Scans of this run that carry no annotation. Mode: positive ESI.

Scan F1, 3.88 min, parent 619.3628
344.1837 ... 100 / 312.2303 ... 75 / 213.1612 ... 56 / 227.1035 ... 43 / 229.1576 ... 34 / 583.3189 ... 21 / 342.1803 ... 19 / 185.1615 ... 18 / 217.1297 ... 16 / 345.1823 ... 15 / 455.2632 ... 14 / 229.1235 ... 14 / 199.1081 ... 13 / 245.1260 ... 13 / 118.0892 ... 13 / 472.2378 ... 12 / 584.3369 ... 12 / 345.1624 ... 11

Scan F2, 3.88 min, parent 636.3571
166.0880 ... 100 / 491.2551 ... 87 / 583.3239 ... 84 / 199.1440 ... 64 / 229.1544 ... 55 / 455.2675 ... 52 / 227.1033 ... 50 / 326.2091 ... 36 / 265.1544 ... 34 / 245.1233 ... 30 / 342.1842 ... 30 / 201.1163 ... 28 / 244.1251 ... 26 / 230.1118 ... 26 / 583.2430 ... 24 / 167.0950 ... 23 / 376.2025 ... 23 / 584.3281 ... 22

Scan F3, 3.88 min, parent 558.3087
264.1381 ... 100 / 236.1424 ... 85 / 229.1535 ... 47 / 360.1916 ... 37 / 215.1405 ... 31 / 183.1500 ... 28 / 237.1263 ... 24 / 265.1346 ... 21 / 219.1088 ... 19 / 116.0658 ... 19 / 223.1105 ... 17 / 151.0462 ... 17 / 410.2513 ... 14 / 263.1402 ... 14 / 326.1651 ... 13 / 344.1858 ... 13 / 267.1603 ... 13 / 247.1435 ... 11

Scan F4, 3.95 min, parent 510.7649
245.1175 ... 100 / 414.2268 ... 51 / 147.0745 ... 44 / 335.1491 ... 42 / 360.1578 ... 40 / 244.1287 ... 40 / 268.0681 ... 40 / 130.0479 ... 36 / 380.1639 ... 32 / 363.1276 ... 32 / 255.1022 ... 30 / 261.1443 ... 29 / 148.0707 ... 29 / 171.1415 ... 28 / 213.0975 ... 27 / 283.1050 ... 26 / 253.1421 ... 26 / 283.0729 ... 26

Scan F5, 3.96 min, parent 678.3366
325.1394 ... 100 / 258.0622 ... 56 / 183.1481 ... 55 / 678.3345 ... 55 / 353.1346 ... 46 / 211.1433 ... 31 / 326.2020 ... 29 / 563.2663 ... 19 / 354.1288 ... 14 / 229.1547 ... 14 / 326.1422 ... 13 / 184.1474 ... 10 / 325.0919 ... 8 / 240.0544 ... 8 / 259.0738 ... 8 / 263.1381 ... 8 / 327.2130 ... 7 / 230.1105 ... 7

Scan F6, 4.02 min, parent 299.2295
186.1494 ... 100 / 299.2300 ... 52 / 257.2509 ... 48 / 187.1510 ... 44

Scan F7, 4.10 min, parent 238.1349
238.1324 ... 100 / 163.0772 ... 45 / 105.0333 ... 12 / 106.0312 ... 5 / 173.0675 ... 4 / 117.0877 ... 3 / 180.0771 ... 3 / 223.1097 ... 3 / 207.0899 ... 2 / 146.0799 ... 2 / 221.1294 ... 1

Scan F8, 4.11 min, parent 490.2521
229.1552 ... 100 / 116.0699 ... 15 / 359.1514 ... 13 / 136.0525 ... 10 / 230.1594 ... 10 / 215.1273 ... 8 / 229.1180 ... 8 / 490.2453 ... 8 / 133.0877 ... 7 / 173.1317 ... 7 / 382.1998 ... 7 / 325.0785 ... 6 / 337.1660 ... 6 / 488.7236 ... 6 / 241.1651 ... 6 / 358.1473 ... 6 / 488.2756 ... 6 / 249.0985 ... 6

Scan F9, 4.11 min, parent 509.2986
229.1547 ... 100 / 394.2291 ... 91 / 281.1478 ... 90 / 395.2323 ... 40 / 116.0685 ... 33 / 366.2484 ... 25 / 509.3033 ... 24 / 507.2742 ... 22 / 282.1487 ... 21 / 283.1159 ... 19 / 260.1132 ... 18 / 245.1219 ... 17 / 326.1774 ... 15 / 342.1911 ... 14 / 326.2050 ... 13 / 465.1768 ... 13 / 367.2581 ... 12 / 507.2239 ... 12

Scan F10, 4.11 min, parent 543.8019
116.0703 ... 100 / 229.1574 ... 42 / 233.1283 ... 13 / 183.1498 ... 13 / 230.1619 ... 12 / 342.1775 ... 11 / 132.0990 ... 10 / 386.1805 ... 10 / 195.1104 ... 10 / 261.1247 ... 9 / 471.2776 ... 8 / 217.1263 ... 8 / 283.1087 ... 8 / 169.1321 ... 7 / 299.2020 ... 7 / 358.1919 ... 7 / 233.0960 ... 7 / 231.1637 ... 6

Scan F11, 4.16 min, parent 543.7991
116.0710 ... 100 / 229.1554 ... 43 / 207.1143 ... 28 / 183.1485 ... 24 / 215.1368 ... 21 / 217.1032 ... 21 / 284.1629 ... 13 / 263.1192 ... 12 / 390.1923 ... 11 / 296.2366 ... 11 / 313.1560 ... 10 / 494.2107 ... 10 / 326.2045 ... 9 / 136.0775 ... 9 / 230.1104 ... 9 / 460.2508 ... 9 / 212.1555 ... 9 / 227.0699 ... 9

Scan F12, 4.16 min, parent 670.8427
317.1807 ... 100 / 495.2053 ... 95 / 594.2594 ... 81 / 473.2743 ... 73 / 438.1827 ... 55 / 496.1979 ... 50 / 245.1183 ... 45 / 147.0740 ... 45 / 665.3194 ... 44 / 601.3282 ... 41 / 242.1521 ... 41 / 230.1139 ... 39 / 595.2532 ... 39 / 360.1827 ... 38 / 360.2026 ... 37 / 186.1216 ... 35 / 229.1532 ... 34 / 227.1117 ... 32

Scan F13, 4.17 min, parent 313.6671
273.1358 ... 100 / 301.1244 ... 41 / 116.0701 ... 39 / 206.0560 ... 22 / 274.1314 ... 15 / 200.1654 ... 15 / 178.0587 ... 14 / 86.0940 ... 10 / 160.0515 ... 9 / 183.1441 ... 7 / 255.1214 ... 7 / 295.2383 ... 6 / 116.0490 ... 6 / 295.2107 ... 6 / 277.2180 ... 5 / 132.1079 ... 5 / 259.2033 ... 5 / 121.0998 ... 5

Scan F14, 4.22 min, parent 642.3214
495.2018 ... 100 / 438.1813 ... 62 / 203.1417 ... 45 / 245.1136 ... 44 / 229.1555 ... 41 / 619.3457 ... 39 / 417.2163 ... 36 / 601.3382 ... 34 / 260.1602 ... 33 / 344.1830 ... 33 / 169.0912 ... 32 / 207.1149 ... 29 / 260.1223 ... 29 / 313.1355 ... 27 / 252.1306 ... 27 / 343.1969 ... 26 / 594.2739 ... 26 / 186.1172 ... 25

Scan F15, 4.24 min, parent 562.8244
230.1156 ... 100 / 344.1822 ... 62 / 229.1509 ... 49 / 199.1439 ... 46 / 227.1026 ... 43 / 245.1344 ... 34 / 221.0968 ... 30 / 345.1791 ... 27 / 171.1504 ... 25 / 217.1350 ... 25 / 342.1820 ... 21 / 326.1848 ... 19 / 285.1006 ... 17 / 427.2808 ... 17 / 297.2033 ... 16 / 377.2168 ... 16 / 329.1808 ... 16 / 193.0875 ... 15

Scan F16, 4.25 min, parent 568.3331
230.1141 ... 100 / 193.0965 ... 40 / 274.0862 ... 23 / 221.0926 ... 21 / 387.1714 ... 20 / 359.1682 ... 15 / 329.1780 ... 14 / 226.1186 ... 13 / 568.3322 ... 12 / 231.1134 ... 12 / 282.0815 ... 12 / 194.1132 ... 11 / 326.2117 ... 10 / 215.1398 ... 10 / 213.0883 ... 9 / 313.2213 ... 9 / 245.1091 ... 9 / 389.1543 ... 8

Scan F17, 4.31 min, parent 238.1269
238.1233 ... 100 / 163.0796 ... 21 / 162.0535 ... 15 / 208.0933 ... 11 / 206.0898 ... 9 / 191.1276 ... 9 / 106.0344 ... 5

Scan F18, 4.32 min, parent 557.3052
245.1170 ... 100 / 360.1934 ... 67 / 361.2018 ... 24 / 247.1169 ... 24 / 263.1317 ... 24 / 326.2014 ... 22 / 246.1163 ... 18 / 117.0474 ... 17 / 229.1560 ... 15 / 386.1869 ... 14 / 227.1020 ... 14 / 264.1565 ... 12 / 236.1713 ... 12 / 229.0409 ... 12 / 84.0396 ... 12 / 314.2229 ... 12 / 348.1768 ... 11 / 110.0682 ... 11

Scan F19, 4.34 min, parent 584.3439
584.3372 ... 100 / 215.1409 ... 63 / 244.1241 ... 42 / 229.1545 ... 36 / 342.2184 ... 34 / 216.1425 ... 33 / 566.3432 ... 30 / 211.1530 ... 27 / 177.1178 ... 24 / 284.1100 ... 24 / 570.1758 ... 24 / 323.1916 ... 23 / 283.1059 ... 22 / 350.1153 ... 21 / 213.1186 ... 21 / 537.1304 ... 21 / 260.1102 ... 20 / 239.1763 ... 19

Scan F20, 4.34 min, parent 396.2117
229.1544 ... 100 / 325.1367 ... 59 / 258.0660 ... 33 / 326.1512 ... 32 / 353.1373 ... 25 / 229.1258 ... 20 / 394.1582 ... 20 / 206.0576 ... 19 / 132.1006 ... 18 / 324.9949 ... 18 / 273.1342 ... 17 / 354.1383 ... 16 / 307.1624 ... 15 / 184.1503 ... 15 / 327.0801 ... 13 / 334.1501 ... 13 / 212.0193 ... 13 / 250.1073 ... 13

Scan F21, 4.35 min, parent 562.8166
344.1842 ... 100 / 245.1168 ... 89 / 217.1347 ... 44 / 247.1040 ... 37 / 342.1584 ... 37 / 242.1441 ... 36 / 171.1491 ... 35 / 515.3155 ... 33 / 238.1344 ... 32 / 303.1755 ... 31 / 229.1483 ... 30 / 322.1915 ... 28 / 215.0659 ... 28 / 129.1015 ... 27 / 472.2500 ... 27 / 199.1173 ... 27 / 254.1481 ... 27 / 246.1120 ... 26

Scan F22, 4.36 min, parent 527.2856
299.1410 ... 100 / 229.1541 ... 88 / 200.0688 ... 58 / 271.1455 ... 38 / 230.1414 ... 26 / 273.1291 ... 24 / 220.1168 ... 14 / 272.1621 ... 14 / 507.8188 ... 14 / 302.1363 ... 13 / 172.0854 ... 12 / 200.0398 ... 12 / 493.1545 ... 12 / 483.2317 ... 12 / 271.1181 ... 11 / 230.0968 ... 11 / 186.0421 ... 11 / 395.2153 ... 11

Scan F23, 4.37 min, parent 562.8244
344.1802 ... 100 / 229.1520 ... 82 / 227.1020 ... 43 / 237.1302 ... 42 / 195.0551 ... 34 / 118.0865 ... 34 / 221.0920 ... 33 / 199.1511 ... 32 / 561.2662 ... 31 / 284.1172 ... 28 / 383.2435 ... 28 / 171.1433 ... 26 / 325.1694 ... 25 / 245.1109 ... 25 / 199.1233 ... 24 / 218.1405 ... 24 / 344.1434 ... 24 / 358.1446 ... 22

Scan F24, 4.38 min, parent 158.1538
158.1526 ... 100 / 141.0833 ... 9

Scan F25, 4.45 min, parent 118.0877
118.0853 ... 100 / 118.0625 ... 14 / 118.1261 ... 12

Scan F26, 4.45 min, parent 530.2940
229.1575 ... 100 / 530.3001 ... 65 / 230.1628 ... 39 / 464.1153 ... 26 / 302.1469 ... 24 / 235.1116 ... 23 / 326.9928 ... 23 / 187.1264 ... 21 / 262.0417 ... 21 / 190.0367 ... 21 / 283.1366 ... 21 / 278.0836 ... 19 / 356.9727 ... 19 / 114.0516 ... 18 / 155.0672 ... 18 / 169.1443 ... 18 / 133.1026 ... 17 / 160.0389 ... 17

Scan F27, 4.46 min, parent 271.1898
269.2437 ... 100 / 213.0812 ... 97 / 111.1115 ... 94 / 175.0131 ... 86 / 121.0981 ... 70 / 255.2804 ... 67 / 212.1507 ... 62 / 255.1185 ... 50 / 237.1388 ... 45 / 102.0613 ... 17

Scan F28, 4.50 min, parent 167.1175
167.1183 ... 100 / 120.0885 ... 16 / 162.0092 ... 16 / 125.9878 ... 11 / 84.9393 ... 11 / 138.0470 ... 8 / 157.0477 ... 5 / 126.9925 ... 4

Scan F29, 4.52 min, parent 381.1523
381.1561 ... 100 / 105.0330 ... 40 / 231.1250 ... 18 / 232.1299 ... 13 / 171.1041 ... 9 / 141.1008 ... 8 / 258.1777 ... 8 / 199.0124 ... 7 / 150.9311 ... 7 / 244.1322 ... 7 / 229.1071 ... 7 / 217.1329 ... 6 / 226.1189 ... 6 / 347.1931 ... 6 / 273.0939 ... 6 / 319.0117 ... 6 / 332.2222 ... 6 / 146.0359 ... 6

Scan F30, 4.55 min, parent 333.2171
220.1416 ... 100 / 220.1156 ... 37 / 221.1396 ... 27 / 124.0410 ... 26 / 200.1241 ... 25 / 165.0917 ... 23 / 221.0960 ... 23 / 257.0789 ... 23 / 192.1344 ... 22 / 146.0527 ... 19 / 285.0656 ... 17 / 287.1151 ... 16 / 144.1249 ... 9 / 329.1236 ... 5

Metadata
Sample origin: Staphylococcus capitis
Mass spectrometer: maXis
Extract: methanol
Material: bacterial culture supernatant extract
Medium: Tryptic Soy Broth
Setting: healthy human skin isolate
Title: Staphylococcus healthy skin isolates
